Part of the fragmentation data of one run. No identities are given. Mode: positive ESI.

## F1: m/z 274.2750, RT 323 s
m/z (Th),norm. int.
95.0858,8.0
102.0926,6.3
106.0855,4.9
194.9868,5.1
198.9922,8.0
238.9290,8.9
247.9985,7.1
258.8552,6.9
259.8557,6.9
274.2767,100.0

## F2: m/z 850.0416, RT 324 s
m/z (Th),norm. int.
126.0367,8.2
128.9833,7.7
371.1396,8.5
379.0311,8.8
462.0171,8.8
494.8719,8.2
621.7514,7.7
635.9736,8.5
808.0024,100.0
808.9970,15.1

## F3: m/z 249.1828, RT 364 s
m/z (Th),norm. int.
128.9549,11.6
148.0856,9.8
163.0648,12.0
177.8948,11.6
186.0096,12.0
207.8766,9.8
226.9988,9.8
233.1422,12.7
247.0500,10.1
249.1829,100.0

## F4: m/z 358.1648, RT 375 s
m/z (Th),norm. int.
98.9751,6.1
131.0003,8.2
156.0347,6.5
158.9963,5.9
183.0055,6.7
257.9144,7.6
277.1440,20.8
321.6971,9.2
350.1452,8.2
358.1653,100.0

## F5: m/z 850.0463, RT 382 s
m/z (Th),norm. int.
228.9508,9.5
420.8154,9.1
530.9633,10.2
560.0186,9.9
583.9796,13.6
657.3741,11.7
676.0076,17.4
710.6547,9.5
734.6205,9.5
807.9983,100.0

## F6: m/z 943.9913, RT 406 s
m/z (Th),norm. int.
153.1383,7.3
182.9194,9.0
224.8729,11.2
270.8885,13.3
680.5820,9.0
752.7686,9.4
829.8758,11.2
872.0044,9.0
894.7628,9.0
943.9887,100.0

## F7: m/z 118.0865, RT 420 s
m/z (Th),norm. int.
105.5188,4.5
105.5364,10.2
116.5185,15.0
118.0879,100.0

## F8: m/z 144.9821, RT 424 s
m/z (Th),norm. int.
84.9673,12.1
85.0372,7.0
100.0767,16.4
100.8970,11.7
104.0079,8.6
121.9659,97.3
125.9524,8.6
131.9619,35.9
133.9667,9.0
144.9808,100.0

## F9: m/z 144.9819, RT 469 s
m/z (Th),norm. int.
84.9597,7.3
90.9431,4.5
93.9447,5.3
121.9659,100.0
131.9594,16.9
132.0492,9.9
144.9807,80.3

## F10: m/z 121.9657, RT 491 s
m/z (Th),norm. int.
92.0190,13.1
98.0186,9.9
99.0116,12.7
106.9646,10.3
121.9660,100.0

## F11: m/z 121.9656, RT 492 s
m/z (Th),norm. int.
80.9353,12.4
98.0175,19.8
98.9371,10.4
119.0097,16.8
119.9554,12.9
121.9650,100.0

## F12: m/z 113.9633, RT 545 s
m/z (Th),norm. int.
82.9921,26.6
90.9477,22.9
91.0009,100.0
91.9982,30.3
100.0067,41.3
100.9424,17.4
100.9955,27.5
103.0134,15.6
108.9577,20.2
113.9645,39.5

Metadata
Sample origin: Citrus medica
MS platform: maXis 4G
Run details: material: leaf; strain: Citron; extract: ethanol
Study: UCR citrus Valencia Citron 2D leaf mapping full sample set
